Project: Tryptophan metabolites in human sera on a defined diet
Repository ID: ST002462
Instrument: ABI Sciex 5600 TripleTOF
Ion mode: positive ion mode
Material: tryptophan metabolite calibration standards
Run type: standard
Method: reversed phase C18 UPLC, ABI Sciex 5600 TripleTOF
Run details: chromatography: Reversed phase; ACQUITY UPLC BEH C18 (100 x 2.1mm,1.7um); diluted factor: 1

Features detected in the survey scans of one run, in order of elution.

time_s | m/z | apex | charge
506 | 371.362 | 8.9e1 | -
506 | 281.168 | 8.4e1 | -
506 | 180.125 | 8.3e1 | -
506 | 229.240 | 8.0e1 | -
506 | 193.105 | 7.8e1 | -
506 | 96.669 | 5.7e1 | -
506 | 105.079 | 5.5e1 | -
506 | 169.140 | 5.2e1 | -
508 | 135.958 | 2.2e2 | -
508 | 167.934 | 2.1e2 | -
508 | 158.170 | 1.9e2 | -
508 | 111.971 | 1.9e2 | -
508 | 212.905 | 1.8e2 | -
508 | 99.957 | 1.8e2 | -
508 | 305.195 | 1.7e2 | -
508 | 110.070 | 1.6e2 | -
508 | 191.956 | 1.6e2 | -
508 | 243.911 | 1.5e2 | -
508 | 209.103 | 1.2e2 | -
508 | 144.116 | 1.2e2 | -
508 | 131.963 | 1.2e2 | -
508 | 111.127 | 8.9e1 | -
508 | 147.058 | 8.1e1 | -
508 | 119.098 | 8.0e1 | -
508 | 196.934 | 7.1e1 | -
508 | 195.195 | 5.9e1 | -
511 | 61.012 | 1.3e2 | -
511 | 115.951 | 1.2e2 | -
511 | 241.913 | 1.2e2 | -
511 | 209.962 | 1.1e2 | -
511 | 56.015 | 6.4e1 | -
513 | 128.980 | 2.1e2 | -
513 | 177.182 | 1.6e2 | -
513 | 148.948 | 1.4e2 | -
513 | 251.155 | 1.3e2 | -
513 | 108.970 | 1.2e2 | -
513 | 185.004 | 1.2e2 | -
513 | 186.005 | 1.1e2 | -
513 | 101.068 | 1.1e2 | -
513 | 100.940 | 1.0e2 | -
513 | 327.117 | 9.8e1 | -
513 | 140.976 | 9.6e1 | -
513 | 123.106 | 9.0e1 | -
513 | 158.134 | 8.0e1 | -
513 | 133.114 | 6.2e1 | -
513 | 145.064 | 5.1e1 | -
515 | 153.070 | 6.9e1 | -
518 | 241.134 | 1.5e2 | -
518 | 127.051 | 1.4e2 | -
518 | 137.075 | 1.4e2 | -
518 | 271.296 | 1.1e2 | -
518 | 219.129 | 1.1e2 | -
518 | 113.069 | 6.4e1 | -
520 | 279.191 | 1.1e2 | -
520 | 383.341 | 1.0e2 | -
520 | 86.103 | 6.5e1 | -
522 | 144.080 | 2.1e2 | -
522 | 303.921 | 1.8e2 | -
522 | 102.021 | 1.3e2 | -
522 | 74.942 | 1.2e2 | -
522 | 188.074 | 1.1e2 | -
522 | 393.350 | 1.0e2 | -
522 | 160.112 | 1.0e2 | -
522 | 197.141 | 9.9e1 | -
522 | 193.938 | 9.8e1 | -
522 | 112.087 | 9.3e1 | -
522 | 111.053 | 9.3e1 | -
522 | 171.097 | 9.2e1 | -
522 | 152.084 | 8.7e1 | -
522 | 135.130 | 8.2e1 | -
522 | 143.121 | 6.3e1 | -
524 | 131.980 | 2.1e2 | -
524 | 121.038 | 9.7e1 | -
524 | 141.105 | 9.7e1 | -
524 | 149.073 | 5.6e1 | -
527 | 209.959 | 2.3e2 | -
527 | 181.105 | 2.1e2 | -
527 | 146.948 | 2.1e2 | -
527 | 167.935 | 1.9e2 | -
527 | 300.181 | 1.7e2 | -
527 | 218.134 | 1.6e2 | -
527 | 245.883 | 1.6e2 | -
527 | 235.199 | 1.5e2 | -
527 | 413.320 | 1.4e2 | -
527 | 84.051 | 1.4e2 | -
527 | 157.100 | 1.3e2 | -
527 | 107.094 | 1.3e2 | -
527 | 105.963 | 1.3e2 | -
527 | 201.030 | 1.2e2 | -
527 | 99.053 | 1.1e2 | -
527 | 218.953 | 1.1e2 | -
527 | 213.173 | 8.3e1 | -
527 | 138.140 | 6.7e1 | -
527 | 207.161 | 6.2e1 | -
529 | 125.109 | 1.5e2 | -
529 | 115.098 | 1.2e2 | -
529 | 67.032 | 1.0e2 | -
529 | 128.085 | 9.0e1 | -
529 | 134.081 | 7.2e1 | -
529 | 141.997 | 6.8e1 | -
